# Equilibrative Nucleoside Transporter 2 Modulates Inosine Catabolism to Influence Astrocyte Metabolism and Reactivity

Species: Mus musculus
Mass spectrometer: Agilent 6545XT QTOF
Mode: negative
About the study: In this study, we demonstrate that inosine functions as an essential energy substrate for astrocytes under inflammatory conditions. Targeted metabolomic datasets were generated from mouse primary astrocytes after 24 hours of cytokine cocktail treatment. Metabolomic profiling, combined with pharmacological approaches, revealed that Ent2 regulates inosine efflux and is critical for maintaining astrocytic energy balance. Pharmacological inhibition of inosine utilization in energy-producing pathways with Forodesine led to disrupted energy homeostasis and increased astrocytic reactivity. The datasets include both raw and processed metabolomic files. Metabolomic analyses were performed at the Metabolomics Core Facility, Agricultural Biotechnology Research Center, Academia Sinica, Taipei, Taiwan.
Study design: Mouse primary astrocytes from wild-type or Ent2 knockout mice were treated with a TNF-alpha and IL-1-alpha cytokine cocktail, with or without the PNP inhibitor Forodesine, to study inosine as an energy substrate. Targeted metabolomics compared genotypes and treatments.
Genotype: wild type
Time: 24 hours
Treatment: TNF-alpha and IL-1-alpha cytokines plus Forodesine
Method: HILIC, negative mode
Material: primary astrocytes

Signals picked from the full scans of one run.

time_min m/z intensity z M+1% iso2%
5.18 157.0 5.1e2 - - -
5.20 173.0 1.5e3 - - -
5.21 154.9 1.3e3 - - -
5.21 197.0 7.0e2 - - -
5.21 136.9 6.0e2 - - -
5.21 77.0 4.3e3 1 7 -
5.21 119.0 2.1e3 - - -
5.22 487.1 6.5e2 - - -
5.22 428.0 5.0e2 - - -
5.24 323.0 5.6e3 1 8 -
5.25 79.0 5.4e4 - - -
5.25 97.0 1.2e3 - - -
5.25 248.0 1.0e3 - - -
5.25 190.0 8.8e2 - - -
5.25 232.0 6.8e2 - - -
5.26 146.0 3.3e3 - - -
5.26 524.1 2.3e3 - - -
5.26 210.0 2.1e3 - - -
5.28 85.0 4.6e3 - - -
5.28 129.0 7.0e2 - - -
5.29 95.0 1.0e3 - - -
5.29 141.0 5.1e2 - - -
5.30 173.0 1.3e3 - - -
5.30 154.9 1.3e3 - - -
5.30 134.0 3.8e2 - - -
5.32 445.1 2.3e3 - - -
5.33 565.0 6.8e2 - - -
5.34 347.0 3.1e4 1 7 1
5.34 385.0 1.2e3 - - -
5.34 369.0 5.7e2 - - -
5.36 197.0 5.4e2 - - -
5.38 165.0 5.2e2 - - -
5.39 229.0 5.8e2 - - -
5.41 178.9 7.5e2 - - -
5.42 330.9 9.2e2 - - -
5.42 154.0 3.7e2 - - -
5.43 292.9 4.1e3 - - -
5.43 63.0 2.4e3 - - -
5.43 232.9 9.3e2 - - -
5.43 99.0 6.5e2 - - -
5.43 314.9 4.3e2 - - -
5.43 198.9 4.1e2 - - -
5.44 79.0 4.5e5 - - -
5.44 97.0 1.4e5 - - -
5.44 194.9 1.7e4 - - -
5.44 176.9 7.8e3 - - -
5.44 236.9 4.0e3 - - -
5.44 354.1 3.4e3 - - -
5.44 278.9 2.4e3 - - -
5.44 174.9 1.3e3 - - -
5.44 156.9 1.2e3 - - -
5.44 414.8 1.2e3 - - -
5.44 390.9 1.1e3 - - -
5.44 254.9 1.1e3 - - -
5.44 334.9 9.0e2 - - -
5.44 428.9 8.1e2 - - -
5.44 216.9 7.3e2 - - -
5.44 296.9 6.7e2 - - -
5.44 314.9 6.0e2 - - -
5.44 234.9 5.7e2 - - -
5.44 412.9 3.9e2 - - -
5.44 512.8 3.9e2 - - -
5.45 81.0 1.4e3 - - -
5.45 158.9 6.2e2 - - -
5.45 488.9 4.6e2 - - -
5.45 250.0 4.5e2 - - -
5.45 260.9 4.5e2 - - -
5.45 316.9 4.1e2 - - -
5.45 526.8 3.8e2 - - -
5.46 129.0 6.6e2 - - -
5.47 426.0 2.4e4 1 7 -
5.47 524.0 5.3e2 - - -
5.50 322.0 1.4e3 - - -
5.53 167.0 4.1e3 - - -
5.55 140.0 5.1e3 - - -
5.55 185.0 1.5e3 - - -
5.55 238.0 4.9e2 - - -
5.56 85.0 3.6e2 - - -
5.59 338.1 1.4e3 - - -
5.59 73.0 4.7e2 - - -
5.60 73.0 8.4e2 - - -
5.60 117.0 5.4e2 - - -
5.66 101.0 2.1e3 - - -
5.66 726.2 2.5e3 1 23 -
5.66 147.0 1.4e3 - - -
5.66 363.1 5.9e2 - - -
5.67 362.6 1.7e3 1 20 -
5.67 425.1 4.3e2 - - -
5.68 103.0 4.6e2 - - -
5.71 403.0 2.1e3 - - -
5.72 85.0 7.9e3 - - -
5.72 242.1 7.6e2 - - -
5.72 280.0 5.6e2 - - -
5.74 87.0 1.3e4 1 3 -
5.74 111.0 9.4e3 1 6 -
5.74 168.0 4.8e3 - - -
5.74 123.0 3.7e2 - - -
5.75 610.1 7.1e2 - - -
5.75 86.0 4.1e2 - - -
5.75 59.0 3.9e2 - - -
5.76 337.0 6.7e2 - - -
5.76 191.0 1.3e4 - - -
5.76 129.0 1.9e3 - - -
5.78 174.9 1.2e3 - - -
5.80 295.0 1.9e3 - - -
5.81 165.0 4.0e2 - - -
5.81 192.0 7.6e2 - - -
5.81 294.0 5.5e2 - - -
5.82 592.1 1.2e3 - - -
5.85 173.0 5.0e2 - - -
5.85 154.9 4.4e2 - - -
5.86 234.9 5.2e2 - - -
5.89 579.0 1.0e4 1 10 -
5.90 402.0 4.2e2 - - -
5.90 158.9 3.7e2 - - -
5.90 320.1 7.6e3 1 9 -
5.90 302.1 5.6e3 1 8 -
5.90 240.1 1.8e3 - - -
5.90 110.0 1.5e3 - - -
5.90 426.0 9.6e2 - - -
5.90 216.1 7.7e2 - - -
5.90 217.0 5.3e2 - - -
5.91 506.0 6.1e4 1 5 1
5.91 543.9 1.3e3 - - -
5.91 588.0 5.6e2 - - -
5.93 528.0 8.8e2 - - -
5.98 234.9 5.7e2 - - -
5.99 174.9 1.5e3 - - -
6.00 97.0 3.8e3 - - -
6.00 294.0 3.8e2 - - -
6.01 435.1 4.7e2 - - -
6.03 436.1 2.8e3 1 17 -
6.04 259.0 1.2e3 - - -
6.04 422.1 6.8e2 - - -
6.05 442.0 1.5e3 - - -
6.08 165.0 5.7e2 - - -
6.09 59.0 4.0e2 - - -
6.10 154.9 9.4e2 - - -
6.10 197.0 3.9e2 - - -
6.11 173.0 1.1e3 - - -
6.15 403.6 7.0e2 - - -
6.15 633.1 5.8e2 - - -
6.16 305.1 2.3e3 - - -
6.16 306.1 9.8e2 - - -
6.17 611.1 4.1e4 1 14 6
6.17 483.0 5.5e3 1 9 -
6.17 272.1 1.3e3 - - -
6.17 742.1 5.8e2 - - -
6.18 649.1 8.4e2 - - -
6.18 305.6 7.1e2 - - -
6.18 304.1 5.8e2 - - -
6.19 614.1 4.2e2 - - -
6.22 462.1 4.2e2 - - -
6.24 85.0 2.6e3 - - -
6.24 230.5 5.8e2 - - -
6.24 561.2 4.9e2 - - -
6.25 435.1 4.5e2 - - -
6.27 192.0 3.6e2 - - -
6.33 535.1 7.3e2 - - -
6.34 435.1 3.7e2 - - -
6.36 482.0 1.8e3 - - -
6.43 145.1 1.0e3 - - -
6.48 79.0 6.0e3 - - -
6.48 85.0 2.1e3 - - -
6.48 295.0 6.9e2 - - -
6.49 435.1 4.8e2 - - -
6.49 265.1 4.2e2 - - -
6.50 522.0 2.2e3 - - -
6.61 121.0 2.7e3 - - -
6.70 79.0 3.6e3 - - -
6.71 216.1 4.6e2 - - -
6.75 85.0 6.1e2 - - -
6.80 176.9 5.0e2 - - -
6.82 159.1 4.7e2 - - -
6.85 116.9 4.1e2 - - -
6.89 77.0 1.3e3 - - -
6.89 234.0 4.4e2 - - -
6.92 85.0 6.6e2 - - -
6.94 79.0 2.5e3 - - -
7.07 79.0 2.6e3 - - -
7.14 85.0 5.1e2 - - -
7.17 85.0 4.3e2 - - -
7.19 234.0 4.9e2 - - -
7.22 85.0 4.2e2 - - -
7.27 165.0 8.2e2 - - -
7.28 79.0 2.1e3 - - -
7.28 234.0 4.4e2 - - -
7.31 85.0 5.2e2 - - -
7.42 85.0 4.5e2 - - -
7.47 85.0 4.5e2 - - -
7.47 80.9 4.1e2 - - -
7.48 121.0 2.5e3 - - -
7.48 265.1 4.9e2 - - -
7.49 232.9 1.5e3 - - -
7.50 194.9 7.4e2 - - -
7.59 1239.4 4.8e2 1 91 -
7.59 1239.6 4.8e2 - - -
7.64 116.9 3.6e2 - - -
7.66 85.0 4.1e2 - - -
7.68 79.0 1.5e3 - - -
7.69 85.0 3.7e2 - - -
7.80 79.0 1.5e3 - - -
7.87 111.0 6.1e2 - - -
7.89 234.0 5.1e2 - - -
7.92 85.0 4.7e2 - - -
8.00 85.0 3.7e2 - - -
8.03 85.0 4.5e2 - - -
8.09 194.9 7.7e2 - - -
8.13 116.9 3.7e2 - - -
8.19 191.0 1.0e3 - - -
8.33 79.0 1.3e3 - - -
8.46 483.7 3.7e2 - - -
8.50 79.0 1.2e3 - - -
8.50 176.9 5.0e2 - - -
8.53 85.0 4.6e2 - - -
8.53 179.0 5.5e2 - - -
8.55 234.9 3.6e2 - - -
8.56 416.1 3.6e2 - - -
8.58 79.0 1.2e3 - - -
8.58 303.5 3.8e2 - - -
8.64 435.1 1.1e3 - - -
8.64 252.0 3.6e2 - - -
8.65 417.1 4.0e2 - - -
8.72 79.0 1.0e3 - - -
8.72 336.9 4.3e2 - - -
8.76 175.0 7.4e2 - - -
8.77 197.0 2.0e3 - - -
8.78 79.0 1.1e3 - - -
8.80 234.9 3.7e2 - - -
8.83 173.0 1.1e4 - - -
8.83 154.9 8.4e3 - - -
8.85 136.9 2.4e3 - - -
8.87 119.0 2.8e3 - - -
8.88 174.0 9.4e2 - - -
8.89 683.3 1.1e3 1 29 -
8.90 95.0 2.1e3 - - -
8.92 62.0 4.5e2 - - -
8.98 156.9 6.1e2 - - -
9.01 197.0 2.0e3 - - -
9.03 155.9 7.9e2 - - -
9.08 79.0 9.6e2 - - -
9.13 79.0 8.5e2 - - -
9.15 477.7 3.9e2 - - -
9.16 62.0 4.4e2 - - -
9.20 232.9 2.5e3 - - -
9.20 120.0 3.7e2 - - -
9.24 79.0 1.1e3 - - -
9.31 79.0 1.0e3 - - -
9.33 120.0 3.7e2 - - -
9.38 79.0 1.1e3 - - -
9.39 83.0 3.8e2 - - -
9.40 234.9 3.6e2 - - -
9.41 85.0 3.9e2 - - -
9.45 79.0 1.1e3 - - -
9.52 489.4 3.8e2 - - -
9.53 478.1 4.3e2 - - -
9.53 416.1 4.0e2 - - -
9.54 97.0 4.4e2 - - -
9.59 120.0 4.2e2 - - -
9.60 66.0 4.0e2 - - -
9.67 79.0 9.9e2 - - -
9.77 463.1 3.7e2 - - -
9.83 79.0 1.1e3 - - -
9.92 79.0 9.5e2 - - -
9.92 85.0 3.8e2 - - -
9.97 66.0 4.3e2 - - -
10.03 120.0 4.1e2 - - -
10.03 463.1 3.7e2 - - -
10.07 79.0 9.7e2 - - -
10.09 265.1 9.5e2 - - -
10.09 79.0 9.1e2 - - -
10.17 469.1 3.8e2 - - -
10.18 463.0 3.8e2 - - -
10.21 120.0 4.2e2 - - -
10.25 544.4 3.8e2 - - -
10.27 79.0 9.4e2 - - -
10.31 83.0 4.9e2 - - -
10.32 463.0 4.3e2 - - -
10.32 79.0 8.9e2 - - -
10.34 467.0 4.2e2 - - -
10.36 79.0 9.2e2 - - -
10.36 234.9 3.9e2 - - -
10.37 260.1 3.9e2 - - -
10.37 120.0 4.2e2 - - -
10.42 120.0 3.6e2 - - -
10.43 208.0 4.0e2 - - -
10.47 79.0 8.9e2 - - -
10.57 79.0 8.6e2 - - -
10.61 489.1 4.8e2 - - -
10.62 167.0 5.0e2 - - -
10.64 466.9 3.9e2 - - -
10.65 120.0 3.8e2 - - -
10.65 111.0 3.6e2 - - -
10.68 489.7 3.6e2 - - -
10.71 79.0 7.2e2 - - -
10.71 456.0 3.9e2 - - -
10.76 79.0 6.6e2 - - -
10.78 120.0 4.7e2 - - -
10.80 281.1 3.9e2 - - -
10.82 456.0 3.7e2 - - -
10.84 79.0 8.5e2 - - -
10.84 463.1 6.1e2 - - -
10.89 120.0 4.0e2 - - -
10.90 468.7 3.8e2 - - -
10.91 77.0 1.0e4 - - -
10.96 463.0 4.2e2 - - -
10.98 197.0 1.6e3 - - -
10.99 120.0 4.6e2 - - -
11.00 489.7 4.5e2 - - -
11.04 79.0 7.0e2 - - -
11.05 462.9 4.3e2 - - -
11.09 456.1 3.9e2 - - -
11.10 483.1 3.7e2 - - -
11.13 79.0 6.8e2 - - -
11.15 463.0 6.5e2 - - -
11.20 66.0 4.0e2 - - -
11.21 79.0 8.7e2 - - -
11.23 463.0 5.8e2 - - -
11.24 78.0 8.0e2 - - -
11.24 97.0 4.2e2 - - -
11.25 347.1 4.0e2 - - -
11.25 544.1 3.6e2 - - -
11.27 79.0 8.5e2 - - -
11.28 120.0 5.2e2 - - -
11.29 233.0 4.4e2 - - -
11.31 456.0 5.0e2 - - -
11.31 451.9 3.6e2 - - -
11.32 467.0 6.4e2 - - -
11.33 466.9 5.1e2 - - -
11.34 404.1 4.7e2 - - -
11.35 292.9 9.5e2 - - -
11.35 120.0 5.7e2 - - -
11.35 251.0 5.2e2 - - -
11.36 79.0 9.1e2 - - -
11.36 338.9 3.6e2 - - -
11.37 382.1 4.5e2 - - -
11.37 445.0 4.1e2 - - -
11.39 544.4 6.5e2 - - -
11.39 608.1 4.6e2 - - -
11.40 336.9 1.9e3 1 36 -
11.40 396.9 6.9e2 - - -
11.40 301.0 4.8e2 - - -
11.40 360.9 4.8e2 - - -
11.41 462.5 4.7e2 - - -
11.41 463.0 6.3e2 - - -
11.41 335.9 5.3e2 - - -
11.41 344.0 5.2e2 - - -
11.41 361.0 4.2e2 - - -
11.41 463.4 3.7e2 - - -
11.42 234.0 6.8e2 - - -
11.42 489.1 5.8e2 - - -
11.43 259.6 1.5e3 - - -
11.43 312.0 5.0e2 - - -
11.43 272.1 3.8e2 - - -
11.44 163.1 4.3e2 - - -
11.44 396.4 4.0e2 - - -
11.45 436.1 8.8e2 - - -
11.45 257.0 7.0e2 - - -
11.45 467.0 6.2e2 - - -
11.45 347.1 4.3e2 - - -
11.45 282.7 4.1e2 - - -
11.45 423.1 4.0e2 - - -
11.46 258.9 7.0e2 - - -
11.46 550.1 4.8e2 - - -
11.46 489.4 6.6e2 - - -
11.46 451.5 5.0e2 - - -
11.46 478.4 3.9e2 - - -
11.47 475.1 4.0e2 - - -
11.47 544.1 3.6e2 - - -
11.49 463.1 6.8e2 - - -
11.49 416.6 3.8e2 - - -
11.51 483.7 1.1e3 - - -
11.51 456.1 5.4e2 - - -
11.51 381.7 5.7e2 - - -
11.51 483.1 4.3e2 - - -
11.51 463.4 4.3e2 - - -
11.52 252.0 9.5e2 - - -
11.52 468.7 6.0e2 - - -
11.52 120.0 6.0e2 - - -
11.52 312.0 4.0e2 - - -
11.53 189.0 7.5e2 - - -
11.54 164.0 1.7e3 - - -
11.54 303.5 6.8e2 - - -
11.55 208.0 6.9e2 - - -
11.55 490.1 4.7e2 - - -
11.55 516.6 3.7e2 - - -
11.56 120.0 6.4e2 - - -
11.56 435.1 3.0e3 - - -
11.56 281.1 4.5e2 - - -
11.58 550.4 5.0e2 - - -
11.58 434.1 5.0e2 - - -
11.58 62.0 3.8e2 - - -
11.59 372.1 4.7e2 - - -
11.60 426.1 7.0e2 - - -
11.60 417.1 6.7e2 - - -
11.60 617.4 4.0e2 - - -
11.60 411.1 3.6e2 - - -
11.61 260.1 5.7e2 - - -
11.61 301.0 4.1e2 - - -
11.61 352.4 3.7e2 - - -
